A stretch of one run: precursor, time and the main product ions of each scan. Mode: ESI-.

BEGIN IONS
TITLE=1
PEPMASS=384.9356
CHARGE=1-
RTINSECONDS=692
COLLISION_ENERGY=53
112.9874 999
110.8983 472
91.9764 680
82.6695 431
80.7833 423
78.2027 489
60.5373 359
59.7762 404
54.8202 336
50.0980 345
END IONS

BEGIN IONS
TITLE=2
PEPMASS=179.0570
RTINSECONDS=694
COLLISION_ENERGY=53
103.0969 848
80.8128 999
71.3088 813
63.6933 716
END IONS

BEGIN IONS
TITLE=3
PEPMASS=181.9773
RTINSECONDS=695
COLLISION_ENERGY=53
93.2497 593
91.9769 999
91.9720 780
60.6526 488
51.7765 507
END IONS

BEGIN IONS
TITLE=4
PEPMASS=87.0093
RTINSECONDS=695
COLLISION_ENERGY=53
87.0096 999
66.9348 137
58.8383 120
56.6058 146
55.2731 130
54.1071 137
END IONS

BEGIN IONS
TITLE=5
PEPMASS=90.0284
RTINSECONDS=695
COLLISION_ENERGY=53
90.0285 999
65.4365 52
55.7712 48
53.9769 47
51.6522 47
END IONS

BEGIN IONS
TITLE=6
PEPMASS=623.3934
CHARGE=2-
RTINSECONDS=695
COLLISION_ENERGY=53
705.9070 547
704.4818 520
580.3242 500
465.1634 439
272.6697 464
112.9870 862
110.8674 427
105.5452 426
95.9265 458
91.9740 999
END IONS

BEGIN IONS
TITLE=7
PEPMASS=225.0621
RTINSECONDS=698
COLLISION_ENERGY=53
170.9182 455
112.4797 459
91.9743 999
89.0250 436
84.2278 433
77.2820 376
74.8207 345
69.3276 350
55.5255 340
51.2562 362
END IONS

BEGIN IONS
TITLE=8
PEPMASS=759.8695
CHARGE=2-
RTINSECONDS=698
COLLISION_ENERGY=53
1492.7474 98
1086.3131 87
847.3118 90
589.8970 104
584.4874 79
453.7292 83
452.9198 80
272.5648 80
248.9613 136
112.9870 999
END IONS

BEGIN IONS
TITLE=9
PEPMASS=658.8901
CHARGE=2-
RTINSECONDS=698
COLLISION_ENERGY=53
622.6330 108
596.6600 137
590.9008 145
522.9135 363
386.9395 217
242.8623 101
126.4010 114
114.9913 165
112.9870 999
91.9762 374
END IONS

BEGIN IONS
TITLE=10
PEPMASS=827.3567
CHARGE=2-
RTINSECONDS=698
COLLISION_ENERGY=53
1200.7667 716
1132.7997 769
1064.8137 919
996.8296 701
928.8387 780
860.8500 890
520.9103 578
316.9478 644
248.9606 999
180.9737 813
END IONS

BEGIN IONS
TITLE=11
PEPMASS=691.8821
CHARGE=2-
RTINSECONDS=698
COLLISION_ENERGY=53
1310.2772 176
925.0634 154
668.4050 152
462.7079 171
434.5004 167
300.9500 145
112.9871 999
101.9399 119
END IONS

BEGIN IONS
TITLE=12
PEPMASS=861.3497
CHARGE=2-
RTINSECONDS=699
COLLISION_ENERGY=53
1132.7952 161
792.8634 315
724.8744 920
656.8851 439
588.8983 999
520.9110 214
452.9233 302
384.9351 136
248.9608 245
180.9742 300
END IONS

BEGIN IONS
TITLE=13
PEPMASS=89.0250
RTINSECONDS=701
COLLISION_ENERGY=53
89.0251 999
87.0092 24
71.0139 25
END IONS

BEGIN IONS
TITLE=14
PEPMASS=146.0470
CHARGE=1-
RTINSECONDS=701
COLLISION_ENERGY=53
146.0471 330
128.0367 438
102.0571 999
END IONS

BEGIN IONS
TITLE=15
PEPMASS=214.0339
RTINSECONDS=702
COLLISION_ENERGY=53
168.0284 491
146.0472 999
139.0225 72
128.0367 411
110.0478 61
102.0574 775
100.0415 162
91.9740 163
END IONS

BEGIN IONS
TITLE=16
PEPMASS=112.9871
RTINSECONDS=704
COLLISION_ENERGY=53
91.9747 406
84.9914 999
79.7042 206
63.3956 193
60.0343 179
END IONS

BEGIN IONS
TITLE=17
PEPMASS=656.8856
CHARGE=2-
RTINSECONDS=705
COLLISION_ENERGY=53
656.8888 33
588.8985 104
520.9102 417
452.9226 170
384.9355 259
316.9488 36
248.9599 39
180.9739 36
112.9871 999
91.9736 21
END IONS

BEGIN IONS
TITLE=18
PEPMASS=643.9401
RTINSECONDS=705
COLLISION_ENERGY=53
575.9532 66
573.7729 44
509.6975 46
507.9658 263
439.9788 85
371.9899 67
236.0162 530
168.0289 999
112.9872 59
100.0415 754
END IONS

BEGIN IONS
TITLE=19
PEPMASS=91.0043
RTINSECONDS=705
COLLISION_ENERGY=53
76.4849 999
65.6913 807
END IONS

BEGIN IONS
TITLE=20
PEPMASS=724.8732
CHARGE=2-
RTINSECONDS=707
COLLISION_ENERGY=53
724.8726 37
656.8842 70
588.8985 355
520.9100 158
452.9225 259
384.9349 65
316.9470 58
248.9617 30
180.9736 63
112.9871 999
END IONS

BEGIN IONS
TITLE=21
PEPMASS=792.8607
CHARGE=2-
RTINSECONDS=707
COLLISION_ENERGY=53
792.8586 107
724.8737 149
656.8864 610
588.8979 291
520.9102 469
452.9214 82
384.9348 108
248.9607 89
180.9738 96
112.9871 999
END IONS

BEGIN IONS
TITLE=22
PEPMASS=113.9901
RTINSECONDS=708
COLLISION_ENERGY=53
93.1678 341
91.9731 999
83.0682 405
76.4887 378
63.5410 362
54.3571 273
54.1149 315
52.5094 262
END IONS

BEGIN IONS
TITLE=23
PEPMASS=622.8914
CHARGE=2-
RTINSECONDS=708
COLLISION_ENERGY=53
1008.9063 501
707.3812 500
650.4550 553
589.6400 455
526.0963 452
292.6531 482
190.8764 486
169.2434 450
161.9628 448
91.9721 999
END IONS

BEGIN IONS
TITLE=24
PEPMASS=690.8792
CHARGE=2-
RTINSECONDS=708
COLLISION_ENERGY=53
860.8475 127
792.8651 132
724.8761 116
656.8783 98
588.9011 127
520.9142 104
452.9229 219
370.8139 96
248.9614 175
112.9869 999
END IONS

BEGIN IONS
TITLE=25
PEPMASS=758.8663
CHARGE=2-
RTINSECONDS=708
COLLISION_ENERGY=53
996.8181 114
928.8353 151
860.8456 133
792.8630 145
656.8859 143
520.9094 106
452.9209 152
248.9612 176
180.9743 145
112.9870 999
END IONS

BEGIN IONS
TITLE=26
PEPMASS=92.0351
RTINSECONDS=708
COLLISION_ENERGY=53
92.0353 999
57.0649 97
END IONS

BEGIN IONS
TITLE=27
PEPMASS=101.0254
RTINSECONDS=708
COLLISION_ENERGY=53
101.0254 542
73.0297 999
59.0136 732
58.6415 291
END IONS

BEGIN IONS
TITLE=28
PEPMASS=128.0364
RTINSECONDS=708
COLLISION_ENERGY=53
128.0367 999
91.9632 353
81.3461 315
77.0961 342
72.6900 355
65.1129 296
55.6120 276
END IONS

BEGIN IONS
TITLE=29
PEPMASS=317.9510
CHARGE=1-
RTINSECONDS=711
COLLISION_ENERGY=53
113.9903 662
112.9872 999
93.9634 330
91.9753 803
END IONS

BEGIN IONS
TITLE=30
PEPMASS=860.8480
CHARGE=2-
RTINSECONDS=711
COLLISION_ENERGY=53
1132.7992 86
860.8486 230
792.8583 331
724.8748 989
656.8865 398
588.8980 999
520.9096 235
452.9220 206
248.9611 205
180.9741 187
END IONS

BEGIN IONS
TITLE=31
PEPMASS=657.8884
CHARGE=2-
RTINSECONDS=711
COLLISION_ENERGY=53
1208.5723 80
864.2521 73
589.9022 123
521.9123 276
453.9259 120
385.9383 174
324.7498 66
113.9907 233
112.9871 999
91.9749 262
END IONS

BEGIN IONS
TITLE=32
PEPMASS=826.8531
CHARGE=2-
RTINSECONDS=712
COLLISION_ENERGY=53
1132.8198 556
996.8268 653
928.8375 526
860.8484 655
772.4829 497
738.2627 562
724.8686 603
669.2115 470
316.9466 734
248.9605 999
END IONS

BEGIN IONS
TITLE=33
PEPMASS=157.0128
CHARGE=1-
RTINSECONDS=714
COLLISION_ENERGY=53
130.7257 27
97.8299 27
89.0251 999
78.8037 31
57.3922 24
END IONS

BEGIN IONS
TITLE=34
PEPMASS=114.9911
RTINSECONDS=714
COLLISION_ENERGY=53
112.2920 999
105.0647 905
84.5306 840
77.3366 829
73.5686 788
72.4935 771
62.6856 821
END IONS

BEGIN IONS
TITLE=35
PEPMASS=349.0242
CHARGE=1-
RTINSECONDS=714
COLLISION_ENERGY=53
292.1082 95
279.9922 96
213.0498 681
167.0460 107
145.0629 999
127.0526 387
112.9870 150
91.9735 223
67.0914 79
END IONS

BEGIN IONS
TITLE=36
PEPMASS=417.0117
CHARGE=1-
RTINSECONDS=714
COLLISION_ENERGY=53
371.0056 147
349.0260 126
281.0381 146
213.0497 186
203.2080 79
180.9743 82
145.0630 999
127.0525 333
112.9871 276
84.0462 87
END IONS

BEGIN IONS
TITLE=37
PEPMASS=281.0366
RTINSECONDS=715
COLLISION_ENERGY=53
213.0496 406
145.0633 999
131.1403 114
128.0365 147
127.0528 187
121.9320 101
116.9211 102
91.9781 139
91.9730 226
70.0093 85
END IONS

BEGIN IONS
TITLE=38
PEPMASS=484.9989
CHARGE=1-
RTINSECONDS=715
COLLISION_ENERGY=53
349.0240 257
248.9599 240
167.0447 190
145.0631 999
128.0372 125
127.0527 266
112.9872 373
91.9771 168
91.9722 166
84.0459 130
END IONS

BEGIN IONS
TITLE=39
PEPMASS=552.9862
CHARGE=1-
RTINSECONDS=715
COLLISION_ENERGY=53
506.9844 155
417.0111 184
316.9468 238
258.1353 116
235.0334 121
167.0447 305
145.0634 999
127.0531 163
112.9871 602
91.9727 250
END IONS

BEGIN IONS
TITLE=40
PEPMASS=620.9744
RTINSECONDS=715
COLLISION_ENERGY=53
574.9692 188
484.9986 128
438.9954 125
384.9350 152
280.8647 118
167.0447 275
145.0635 999
127.0529 202
112.9871 713
91.9756 340
END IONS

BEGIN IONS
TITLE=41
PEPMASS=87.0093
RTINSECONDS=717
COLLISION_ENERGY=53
87.0094 999
72.9933 174
63.8364 148
53.0733 139
END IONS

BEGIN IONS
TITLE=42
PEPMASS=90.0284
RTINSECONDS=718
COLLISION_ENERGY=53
90.0285 999
76.1624 80
62.0869 67
59.5458 57
END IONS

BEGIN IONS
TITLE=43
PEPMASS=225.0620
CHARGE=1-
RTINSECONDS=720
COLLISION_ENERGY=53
219.5248 328
103.3024 349
91.9737 999
79.5761 313
69.5722 325
51.9779 273
END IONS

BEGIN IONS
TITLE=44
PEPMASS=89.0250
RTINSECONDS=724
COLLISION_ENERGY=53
89.0251 999
87.0094 20
71.0139 35
END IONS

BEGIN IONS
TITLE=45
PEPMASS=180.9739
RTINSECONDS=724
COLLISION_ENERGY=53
169.8921 394
119.0397 286
112.9870 999
57.0243 289
51.0603 301
END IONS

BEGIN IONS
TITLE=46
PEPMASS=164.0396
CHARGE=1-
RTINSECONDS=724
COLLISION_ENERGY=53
164.0396 586
100.0415 650
79.9578 664
76.9705 696
74.0097 78
72.0093 239
63.9623 999
60.9751 330
END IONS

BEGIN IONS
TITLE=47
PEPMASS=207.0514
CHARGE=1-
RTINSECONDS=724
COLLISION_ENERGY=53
170.1684 776
138.3925 894
137.1096 733
105.7323 999
102.9163 749
71.3088 814
70.5518 797
67.4408 714
58.2124 736
56.0950 745
END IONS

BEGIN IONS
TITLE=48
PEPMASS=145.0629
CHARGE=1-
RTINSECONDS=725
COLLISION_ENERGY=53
129.0582 997
105.1072 846
91.9729 999
76.0285 578
END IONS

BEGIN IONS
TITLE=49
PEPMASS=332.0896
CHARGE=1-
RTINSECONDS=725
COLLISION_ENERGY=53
332.0901 663
324.1691 212
145.0629 999
128.0366 226
127.0523 436
112.9921 209
91.9741 381
63.9624 223
55.0533 173
END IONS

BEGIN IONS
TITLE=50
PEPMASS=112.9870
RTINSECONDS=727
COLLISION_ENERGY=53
96.9217 246
85.0299 459
84.9913 717
68.9957 999
END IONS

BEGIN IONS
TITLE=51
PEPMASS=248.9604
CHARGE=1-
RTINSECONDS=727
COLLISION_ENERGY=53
208.9294 460
112.9873 999
77.0719 421
61.9882 423
END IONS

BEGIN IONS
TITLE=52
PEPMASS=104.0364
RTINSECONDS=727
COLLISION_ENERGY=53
104.0364 553
74.0249 999
72.0092 585
END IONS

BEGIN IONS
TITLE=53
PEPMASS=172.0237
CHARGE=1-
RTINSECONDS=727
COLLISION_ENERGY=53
104.0365 999
74.0250 377
72.0093 233
50.0382 22
END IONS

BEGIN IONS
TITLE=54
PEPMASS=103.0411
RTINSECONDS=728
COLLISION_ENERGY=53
103.0412 462
73.9828 243
73.0297 327
59.0137 999
58.8876 201
END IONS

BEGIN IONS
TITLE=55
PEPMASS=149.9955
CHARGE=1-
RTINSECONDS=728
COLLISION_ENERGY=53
112.0345 711
106.0059 999
79.8787 678
55.0459 626
END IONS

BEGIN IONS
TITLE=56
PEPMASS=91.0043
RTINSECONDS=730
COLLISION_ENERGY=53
73.7741 999
65.9714 828
63.8973 866
56.3921 865
END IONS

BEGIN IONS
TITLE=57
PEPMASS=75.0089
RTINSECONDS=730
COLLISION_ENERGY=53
75.0089 999
61.9360 107
END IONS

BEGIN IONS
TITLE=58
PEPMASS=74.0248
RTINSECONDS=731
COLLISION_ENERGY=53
74.0249 999
69.6014 21
53.7133 14
END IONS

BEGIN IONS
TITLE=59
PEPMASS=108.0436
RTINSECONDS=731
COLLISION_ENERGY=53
108.0437 592
77.0288 999
75.0131 557
61.0530 46
END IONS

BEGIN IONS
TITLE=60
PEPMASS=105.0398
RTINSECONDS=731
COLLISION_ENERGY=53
105.0399 617
75.0284 999
74.0251 475
73.0128 406
72.0093 340
END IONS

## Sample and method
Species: Rattus norvegicus
MS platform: Thermo Q Exactive Orbitrap
Preparation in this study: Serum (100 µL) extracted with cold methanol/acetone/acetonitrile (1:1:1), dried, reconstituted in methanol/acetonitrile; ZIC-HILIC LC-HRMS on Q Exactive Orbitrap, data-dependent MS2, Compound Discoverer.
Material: serum
Treatment: vehicle (saline)
Health: control (group housed)
Time: 3 weeks treatment
Sample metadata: group: Control
Data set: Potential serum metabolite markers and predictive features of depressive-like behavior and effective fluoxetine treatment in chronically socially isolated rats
